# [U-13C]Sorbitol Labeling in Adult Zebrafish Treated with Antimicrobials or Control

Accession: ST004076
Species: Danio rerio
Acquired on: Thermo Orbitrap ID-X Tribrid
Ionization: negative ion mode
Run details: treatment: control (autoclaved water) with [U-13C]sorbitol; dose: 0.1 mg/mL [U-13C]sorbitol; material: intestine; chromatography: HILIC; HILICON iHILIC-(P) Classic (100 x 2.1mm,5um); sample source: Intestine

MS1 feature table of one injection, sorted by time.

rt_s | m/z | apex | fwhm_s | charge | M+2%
644 | 173.010 | 3.8e4 | 5 | 1 | -
644 | 205.035 | 1.3e4 | 8 | - | -
644 | 171.002 | 7.7e3 | 4 | - | -
644 | 495.043 | 4.4e3 | 7 | - | -
645 | 78.959 | 9.2e4 | 3 | - | -
645 | 171.011 | 1.2e4 | 9 | - | -
645 | 99.007 | 5.1e3 | 4 | - | -
645 | 111.020 | 4.3e3 | 54 | - | -
645 | 188.056 | 4.3e3 | 8 | - | -
646 | 174.957 | 1.4e5 | 56 | - | -
646 | 73.030 | 1.0e5 | 4 | - | -
646 | 274.104 | 3.8e3 | 8 | 1 | -
647 | 112.999 | 6.6e3 | 48 | - | -
647 | 216.135 | 4.9e3 | 11 | - | -
647 | 405.032 | 3.8e3 | 6 | - | -
647 | 146.966 | 3.9e4 | 10 | - | -
647 | 253.052 | 5.5e3 | 7 | - | -
648 | 300.049 | 2.8e4 | 8 | 1 | -
648 | 253.050 | 1.1e4 | 7 | - | -
649 | 125.900 | 3.1e4 | 3 | - | -
649 | 547.122 | 8.3e3 | 8 | 1 | -
650 | 99.009 | 3.5e4 | 4 | - | -
650 | 124.017 | 1.6e4 | 7 | - | -
650 | 88.041 | 4.6e3 | 5 | - | -
650 | 189.051 | 4.2e3 | 8 | - | -
650 | 157.125 | 4.1e3 | 20 | - | -
651 | 125.900 | 3.0e4 | 8 | - | -
651 | 114.936 | 2.3e4 | 20 | - | -
651 | 171.041 | 1.4e4 | 7 | - | -
652 | 89.025 | 1.1e5 | 2 | - | -
652 | 118.023 | 1.1e5 | 10 | 1 | -
652 | 99.009 | 3.6e4 | 7 | 1 | -
652 | 141.020 | 1.7e4 | 21 | - | -
653 | 89.025 | 1.1e5 | 4 | - | -
653 | 112.052 | 7.7e3 | 4 | - | -
653 | 201.997 | 4.3e3 | 4 | - | -
654 | 201.996 | 4.7e3 | 9 | - | -
655 | 96.971 | 5.7e3 | 4 | - | -
657 | 73.030 | 1.5e5 | 4 | - | -
657 | 281.031 | 2.7e4 | 5 | 1 | -
657 | 222.015 | 2.3e4 | 9 | - | -
657 | 141.020 | 1.3e4 | 11 | - | -
657 | 303.013 | 6.7e3 | 6 | - | -
658 | 239.034 | 1.0e4 | 8 | 1 | -
658 | 142.016 | 8.8e3 | 7 | - | -
658 | 193.037 | 5.6e3 | 11 | - | -
658 | 120.039 | 5.3e3 | 6 | - | -
659 | 89.025 | 1.1e5 | 12 | - | -
659 | 141.010 | 3.8e3 | 5 | - | -
659 | 229.012 | 4.3e4 | 6 | 1 | -
659 | 88.041 | 4.8e3 | 4 | - | -
660 | 131.035 | 1.0e5 | 6 | 1 | -
660 | 174.041 | 9.2e4 | 4 | 1 | -
660 | 168.991 | 4.4e4 | 5 | 1 | -
660 | 245.125 | 2.3e4 | 7 | 1 | -
660 | 99.009 | 7.8e3 | 3 | - | -
661 | 83.025 | 5.9e3 | 3 | - | -
662 | 237.988 | 2.8e4 | 5 | - | -
663 | 125.899 | 1.2e4 | 4 | - | -
663 | 266.967 | 5.1e3 | 4 | - | -
664 | 140.917 | 5.7e3 | 9 | - | -
665 | 217.119 | 8.4e3 | 15 | 1 | -
665 | 194.940 | 4.1e3 | 4 | - | -
665 | 174.948 | 1.1e4 | 13 | - | -
665 | 156.992 | 1.0e4 | 9 | - | -
665 | 237.991 | 9.8e3 | 6 | - | -
665 | 131.035 | 8.2e3 | 2 | - | -
665 | 162.983 | 7.7e3 | 7 | - | -
665 | 217.121 | 5.8e3 | 9 | 1 | -
665 | 140.918 | 5.4e3 | 5 | - | -
665 | 198.919 | 5.0e3 | 10 | - | -
665 | 266.968 | 3.7e3 | 6 | - | -
666 | 216.930 | 1.4e4 | 10 | - | -
666 | 155.003 | 9.4e3 | 4 | - | -
666 | 174.958 | 2.0e4 | 6 | - | -
666 | 123.903 | 1.2e4 | 4 | - | -
666 | 198.918 | 7.2e3 | 9 | - | -
666 | 272.934 | 4.8e3 | 13 | - | -
666 | 398.027 | 4.3e3 | 8 | - | -
666 | 245.128 | 4.0e3 | 5 | - | -
667 | 300.049 | 2.3e4 | 15 | - | -
667 | 314.906 | 1.2e4 | 11 | - | -
667 | 412.883 | 7.2e3 | 14 | - | -
668 | 216.928 | 2.1e4 | 10 | - | -
668 | 390.901 | 1.9e4 | 8 | - | -
668 | 445.018 | 1.9e4 | 7 | 1 | 5
668 | 174.947 | 1.5e4 | 15 | - | -
668 | 488.878 | 4.1e3 | 8 | - | -
669 | 178.973 | 9.7e4 | 15 | - | -
670 | 119.035 | 9.7e4 | 2 | - | -
670 | 194.951 | 9.1e3 | 8 | - | -
670 | 176.940 | 3.8e3 | 8 | - | -
671 | 94.981 | 6.8e3 | 6 | - | -
671 | 73.030 | 4.9e3 | 3 | - | -
672 | 140.013 | 6.8e3 | 7 | - | -
673 | 248.975 | 4.1e3 | 2 | - | -
673 | 281.045 | 5.5e3 | 10 | - | -
674 | 116.072 | 5.4e3 | 5 | - | -
674 | 125.899 | 4.9e3 | 8 | - | -
674 | 356.104 | 4.0e3 | 13 | - | -
675 | 217.005 | 7.2e3 | 7 | - | -
676 | 114.937 | 5.7e3 | 4 | - | -
677 | 98.974 | 5.3e3 | 7 | - | -
677 | 336.888 | 4.7e3 | 8 | - | -
677 | 134.866 | 4.8e3 | 25 | - | -
677 | 182.013 | 4.5e3 | 8 | - | -
678 | 89.025 | 1.2e5 | 7 | - | -
678 | 114.936 | 1.9e4 | 7 | - | -
678 | 134.047 | 3.9e3 | 13 | - | -
679 | 333.060 | 7.7e3 | 6 | 1 | -
679 | 159.965 | 5.4e3 | 16 | - | -
680 | 125.900 | 3.5e4 | 11 | - | -
680 | 161.045 | 5.0e3 | 11 | - | -
681 | 118.993 | 9.9e3 | 7 | - | -
681 | 140.917 | 6.1e3 | 16 | - | -
682 | 87.009 | 5.1e3 | 4 | - | -
683 | 68.996 | 3.3e4 | 5 | - | -
683 | 134.894 | 3.8e3 | 17 | - | -
684 | 88.040 | 9.8e3 | 51 | - | -
684 | 99.020 | 5.2e3 | 22 | - | -
684 | 156.947 | 4.6e3 | 5 | - | -
684 | 124.007 | 3.7e3 | 17 | - | -
685 | 224.023 | 1.3e4 | 8 | 1 | 5
685 | 260.975 | 3.9e3 | 18 | - | -
685 | 89.025 | 1.4e5 | 4 | 1 | -
685 | 114.936 | 2.3e4 | 10 | - | -
685 | 98.025 | 3.8e3 | 13 | - | -
686 | 125.900 | 3.3e4 | 3 | - | -
686 | 82.041 | 3.9e3 | 23 | - | -
687 | 146.966 | 5.0e4 | 8 | - | -
688 | 229.012 | 8.4e4 | 10 | - | -
688 | 156.991 | 2.5e4 | 56 | - | -
688 | 94.981 | 5.0e4 | 40 | - | -
688 | 125.900 | 3.8e4 | 3 | - | -
688 | 75.009 | 1.3e4 | 12 | - | -
688 | 101.061 | 4.2e3 | 26 | - | -
689 | 119.037 | 1.3e4 | 10 | - | -
689 | 112.988 | 8.9e3 | 10 | - | -
689 | 255.075 | 6.9e3 | 9 | - | -
689 | 382.550 | 4.2e3 | 9 | - | -
689 | 127.898 | 3.7e3 | 7 | - | -
690 | 68.996 | 3.7e4 | 18 | - | -
690 | 130.087 | 2.6e4 | 25 | - | -
691 | 89.025 | 1.5e5 | 8 | - | -
691 | 123.902 | 9.7e4 | 28 | - | -
691 | 83.025 | 1.6e4 | 22 | - | -
692 | 558.065 | 3.5e4 | 10 | 1 | -
692 | 101.025 | 9.1e3 | 3 | - | -
694 | 141.020 | 1.9e4 | 23 | - | -
695 | 129.019 | 1.9e4 | 8 | 1 | -
695 | 210.034 | 5.2e3 | 5 | - | -
695 | 322.045 | 4.2e4 | 10 | - | -
695 | 221.060 | 1.7e4 | 10 | 1 | -
695 | 148.033 | 5.5e3 | 8 | - | -
696 | 177.040 | 1.6e4 | 8 | 1 | -
697 | 192.018 | 1.0e5 | 4 | - | -
697 | 314.013 | 4.6e3 | 8 | - | -
697 | 211.025 | 4.2e3 | 8 | - | -
697 | 232.011 | 5.4e4 | 7 | 1 | -
697 | 125.900 | 3.5e4 | 10 | - | -
697 | 308.005 | 3.8e3 | 9 | - | -
698 | 421.064 | 1.5e4 | 5 | 1 | -
698 | 120.981 | 1.4e4 | 5 | - | -
698 | 141.014 | 7.7e3 | 5 | - | -
698 | 141.013 | 3.7e3 | 5 | - | -
700 | 67.342 | 1.4e4 | 2 | - | -
700 | 111.020 | 6.2e3 | 10 | - | -
700 | 270.101 | 5.4e3 | 49 | - | -
701 | 362.050 | 4.2e3 | 9 | - | -
702 | 101.024 | 2.1e4 | 4 | 1 | -
702 | 606.098 | 1.0e4 | 7 | - | -
702 | 180.031 | 5.1e3 | 5 | 1 | -
702 | 210.036 | 3.8e3 | 13 | - | -
703 | 445.053 | 2.8e4 | 8 | - | -
703 | 141.019 | 1.9e4 | 7 | - | -
703 | 67.454 | 5.4e3 | 5 | - | -
703 | 180.030 | 7.2e3 | 17 | - | -
704 | 282.038 | 4.6e3 | 7 | - | -
704 | 323.028 | 3.8e3 | 8 | - | -
704 | 67.343 | 3.1e4 | 7 | - | -
704 | 67.342 | 2.3e4 | 9 | - | -
704 | 293.176 | 1.7e4 | 28 | 1 | -
704 | 143.035 | 7.0e3 | 29 | - | -
705 | 628.056 | 3.5e4 | 9 | 1 | 6
705 | 241.011 | 1.0e4 | 8 | 1 | 69
705 | 111.020 | 6.7e3 | 13 | - | -
706 | 203.104 | 4.6e4 | 7 | 1 | -
706 | 255.233 | 2.5e4 | 30 | - | -
706 | 283.264 | 8.8e3 | 30 | - | -
707 | 145.016 | 5.5e3 | 11 | - | -
707 | 306.076 | 5.5e3 | 48 | - | -
707 | 85.029 | 4.0e3 | 16 | - | -
707 | 89.024 | 1.2e5 | 7 | - | -
707 | 155.002 | 1.2e5 | 37 | - | -
707 | 78.959 | 9.1e4 | 3 | - | -
707 | 157.123 | 1.5e4 | 50 | - | -
708 | 113.000 | 4.8e3 | 13 | - | -
708 | 116.935 | 4.0e3 | 7 | - | -
709 | 78.959 | 9.1e4 | 4 | - | -
709 | 202.119 | 6.3e3 | 11 | - | -
710 | 101.025 | 1.5e5 | 10 | 1 | -
710 | 125.900 | 3.7e4 | 7 | - | -
710 | 277.104 | 4.2e3 | 8 | - | -
710 | 116.072 | 1.9e4 | 20 | - | -
712 | 78.959 | 7.3e4 | 12 | - | -
712 | 141.019 | 2.8e4 | 16 | - | -
712 | 120.038 | 1.8e4 | 4 | - | -
712 | 259.023 | 1.2e5 | 7 | 1 | 1
712 | 217.003 | 3.3e4 | 42 | - | -
712 | 265.042 | 6.9e3 | 7 | - | -
712 | 88.041 | 4.5e3 | 4 | - | -
713 | 201.025 | 8.0e3 | 49 | - | -
714 | 448.004 | 1.2e4 | 8 | 1 | -
714 | 121.031 | 4.8e3 | 23 | - | -
715 | 123.902 | 9.8e4 | 16 | - | -
715 | 125.900 | 4.1e4 | 5 | - | -
715 | 129.056 | 5.9e3 | 28 | - | -
715 | 182.989 | 1.0e5 | 49 | 1 | -
716 | 202.079 | 8.1e3 | 42 | - | -
717 | 96.970 | 1.4e5 | 2 | - | -
717 | 155.002 | 1.2e5 | 16 | - | -
717 | 83.025 | 1.5e4 | 20 | - | -
717 | 156.946 | 1.5e4 | 49 | - | -
717 | 75.009 | 5.5e3 | 4 | - | -
718 | 124.040 | 4.2e3 | 3 | - | -
718 | 101.061 | 3.7e3 | 2 | - | -
718 | 89.024 | 1.4e5 | 13 | - | -
718 | 94.981 | 5.4e4 | 9 | - | -
718 | 73.029 | 3.0e4 | 14 | - | -
718 | 114.936 | 2.7e4 | 20 | - | -
718 | 141.020 | 2.2e4 | 18 | - | -
718 | 87.009 | 9.5e3 | 26 | - | -
719 | 68.996 | 4.4e4 | 10 | - | -
719 | 125.900 | 3.4e4 | 5 | - | -
719 | 163.025 | 1.4e4 | 7 | - | -
719 | 165.019 | 5.3e3 | 13 | 1 | -
720 | 146.966 | 5.8e4 | 8 | - | -
720 | 103.040 | 3.0e4 | 29 | - | -
721 | 162.982 | 3.9e4 | 43 | - | -
721 | 89.025 | 1.4e5 | 4 | - | -
721 | 96.970 | 1.2e5 | 10 | - | -
721 | 99.006 | 3.4e4 | 18 | - | -
721 | 71.014 | 3.7e3 | 3 | - | -
722 | 260.125 | 5.4e3 | 8 | 1 | -
722 | 115.004 | 1.0e5 | 2 | - | -
723 | 89.025 | 1.3e5 | 2 | - | -
723 | 134.018 | 8.6e4 | 2 | - | -
723 | 87.009 | 4.5e3 | 6 | - | -
725 | 125.900 | 2.8e4 | 5 | - | -
726 | 133.063 | 3.9e3 | 10 | - | -
727 | 162.984 | 6.5e3 | 6 | - | -
728 | 117.020 | 5.4e3 | 4 | - | -
729 | 71.014 | 2.7e4 | 7 | - | -
729 | 289.033 | 2.2e4 | 10 | 1 | -
729 | 255.235 | 6.0e3 | 5 | - | -
729 | 72.993 | 4.1e3 | 7 | - | -
730 | 103.041 | 6.5e3 | 9 | - | -
730 | 293.178 | 3.7e3 | 7 | - | -
730 | 133.009 | 1.3e4 | 6 | - | -
730 | 133.020 | 1.3e4 | 4 | - | -
731 | 133.022 | 1.1e4 | 4 | - | -
731 | 133.010 | 9.7e3 | 8 | - | -
731 | 112.052 | 5.2e3 | 6 | - | -
731 | 133.005 | 4.5e3 | 8 | - | -
731 | 133.042 | 4.1e3 | 7 | - | -
731 | 133.007 | 4.1e3 | 10 | - | -
731 | 217.992 | 5.1e3 | 13 | - | -
731 | 116.072 | 5.0e3 | 4 | - | -
731 | 134.020 | 4.3e3 | 10 | - | -
731 | 259.024 | 4.3e3 | 4 | - | -
731 | 132.966 | 3.9e3 | 7 | - | -
732 | 78.959 | 2.0e4 | 4 | - | -
732 | 156.992 | 7.3e3 | 9 | - | -
732 | 115.006 | 6.0e3 | 7 | - | -
732 | 115.006 | 4.3e3 | 5 | - | -
733 | 133.005 | 4.0e3 | 10 | - | -
733 | 89.025 | 1.3e5 | 4 | - | -
733 | 83.026 | 5.2e3 | 4 | - | -
735 | 89.025 | 1.3e5 | 7 | - | -
735 | 78.959 | 2.2e4 | 4 | - | -
735 | 88.041 | 3.7e3 | 6 | - | -
736 | 114.936 | 1.4e4 | 12 | - | -
736 | 141.013 | 8.0e3 | 5 | - | -
737 | 125.900 | 3.1e4 | 10 | - | -
737 | 384.033 | 8.0e3 | 9 | 1 | -
738 | 94.981 | 5.1e4 | 8 | - | -
739 | 165.019 | 6.3e3 | 16 | - | -
740 | 114.936 | 2.4e4 | 4 | - | -
740 | 121.031 | 5.0e3 | 11 | - | -
741 | 125.900 | 3.2e4 | 5 | - | -
741 | 141.019 | 2.5e4 | 17 | - | -
741 | 141.019 | 2.1e4 | 7 | - | -
741 | 117.019 | 1.4e4 | 57 | - | -
742 | 89.025 | 1.3e5 | 4 | - | -
742 | 120.038 | 1.8e4 | 3 | - | -
743 | 156.946 | 1.5e4 | 4 | - | -
744 | 96.970 | 8.5e4 | 20 | - | -
744 | 71.014 | 3.0e4 | 7 | - | -
744 | 146.966 | 9.1e4 | 20 | - | -
745 | 141.013 | 6.7e3 | 7 | - | -
746 | 89.025 | 1.3e5 | 2 | 1 | 1
746 | 112.052 | 1.5e4 | 58 | - | -
747 | 142.020 | 5.5e4 | 21 | - | -
747 | 75.009 | 8.8e3 | 23 | - | -
747 | 147.030 | 5.2e3 | 10 | - | -
747 | 89.024 | 1.4e5 | 4 | 1 | -
747 | 355.088 | 6.6e3 | 10 | 1 | -
748 | 181.009 | 7.3e3 | 25 | - | -
748 | 132.868 | 6.1e3 | 55 | - | -
748 | 125.900 | 3.8e4 | 7 | - | -
748 | 78.959 | 2.7e4 | 14 | - | -
748 | 255.233 | 2.3e4 | 62 | - | -
748 | 106.041 | 4.2e3 | 16 | - | -
750 | 156.946 | 1.6e4 | 7 | - | -
751 | 204.970 | 5.4e3 | 22 | - | -
751 | 135.030 | 1.3e4 | 10 | - | -
752 | 141.020 | 2.9e4 | 23 | - | -
753 | 88.004 | 5.2e3 | 28 | - | -
753 | 246.981 | 5.0e3 | 23 | - | -
753 | 243.009 | 8.0e3 | 63 | - | -
753 | 129.056 | 6.7e3 | 56 | - | -
753 | 141.022 | 4.8e3 | 7 | - | -
754 | 223.020 | 8.1e3 | 55 | - | -
754 | 174.992 | 5.1e3 | 61 | - | -
754 | 207.014 | 4.8e3 | 10 | - | -
754 | 151.043 | 3.8e3 | 14 | - | -
754 | 128.010 | 3.7e3 | 32 | - | -
755 | 147.030 | 6.2e3 | 27 | - | -
756 | 73.030 | 2.5e4 | 4 | - | -
757 | 116.935 | 4.1e3 | 3 | - | -
758 | 161.045 | 3.7e3 | 51 | - | -
759 | 96.970 | 7.6e4 | 4 | - | -
759 | 143.021 | 7.9e3 | 64 | - | -
759 | 83.025 | 1.9e4 | 38 | - | -
760 | 125.900 | 4.0e4 | 4 | - | -
760 | 141.013 | 6.6e3 | 5 | - | -
760 | 341.025 | 5.3e3 | 8 | - | -
760 | 425.081 | 1.9e4 | 8 | 1 | 8
761 | 155.002 | 1.2e5 | 61 | - | -
761 | 565.048 | 6.3e4 | 8 | 1 | 5
761 | 162.982 | 4.2e4 | 59 | - | -
761 | 202.079 | 8.2e3 | 57 | - | -
762 | 89.024 | 1.4e5 | 17 | 1 | -
763 | 89.025 | 1.3e5 | 5 | 1 | -
763 | 121.031 | 6.8e3 | 5 | - | -
764 | 130.087 | 3.2e4 | 66 | - | -
764 | 587.029 | 5.4e3 | 10 | - | -
766 | 127.015 | 6.2e3 | 58 | - | -
766 | 101.061 | 5.4e3 | 57 | - | -
766 | 174.961 | 4.2e3 | 40 | - | -
767 | 182.989 | 1.1e5 | 62 | - | -
767 | 124.040 | 4.8e3 | 57 | 1 | -
767 | 247.166 | 3.6e3 | 11 | 1 | -
768 | 94.981 | 6.4e4 | 48 | - | -
768 | 99.020 | 4.7e3 | 40 | - | -
768 | 98.025 | 4.0e3 | 13 | - | -
768 | 87.009 | 1.2e4 | 62 | - | -
768 | 75.009 | 6.2e3 | 5 | - | -
768 | 113.989 | 4.3e3 | 26 | - | -
769 | 120.038 | 2.2e4 | 5 | - | -
769 | 82.041 | 4.7e3 | 52 | - | -
769 | 145.050 | 3.9e3 | 58 | - | -
770 | 146.966 | 9.0e4 | 8 | - | -
770 | 121.031 | 6.7e3 | 5 | - | -
771 | 103.040 | 3.7e4 | 59 | - | -
771 | 89.024 | 1.4e5 | 7 | - | -
772 | 73.029 | 3.5e4 | 38 | - | -
772 | 76.970 | 4.4e3 | 20 | - | -
775 | 121.031 | 4.6e3 | 5 | 1 | -
775 | 88.040 | 1.1e4 | 58 | - | -
776 | 123.902 | 8.7e4 | 4 | - | -
776 | 78.959 | 1.5e4 | 4 | - | -
777 | 99.006 | 5.0e4 | 36 | - | -
777 | 68.996 | 4.7e4 | 54 | - | -
777 | 75.009 | 9.7e3 | 40 | - | -
777 | 114.936 | 3.7e4 | 13 | - | -
777 | 118.993 | 1.3e4 | 55 | - | -
778 | 146.024 | 4.2e3 | 32 | - | -
778 | 128.035 | 9.0e3 | 57 | - | -
778 | 572.114 | 8.1e3 | 10 | - | -
779 | 146.966 | 9.5e4 | 12 | - | -
779 | 83.025 | 1.9e4 | 19 | - | -
779 | 143.991 | 7.5e3 | 28 | - | -
779 | 141.014 | 6.1e3 | 7 | - | -
779 | 201.026 | 5.3e3 | 2 | - | -
780 | 127.897 | 8.1e3 | 61 | - | -
780 | 131.035 | 6.4e3 | 58 | - | -
780 | 278.941 | 6.0e3 | 26 | - | -
780 | 128.010 | 3.8e3 | 29 | - | -
780 | 125.900 | 4.5e4 | 10 | - | -
781 | 89.024 | 1.4e5 | 14 | - | -
781 | 196.938 | 1.1e4 | 31 | - | -
781 | 115.040 | 5.4e3 | 61 | - | -
781 | 156.946 | 2.1e4 | 18 | - | -
781 | 116.934 | 1.1e4 | 32 | - | -
781 | 112.999 | 8.6e3 | 20 | - | -
781 | 127.001 | 3.7e3 | 17 | - | -
783 | 223.021 | 5.2e3 | 4 | - | -
783 | 402.995 | 1.7e4 | 8 | 1 | -
785 | 121.031 | 5.5e3 | 12 | - | -
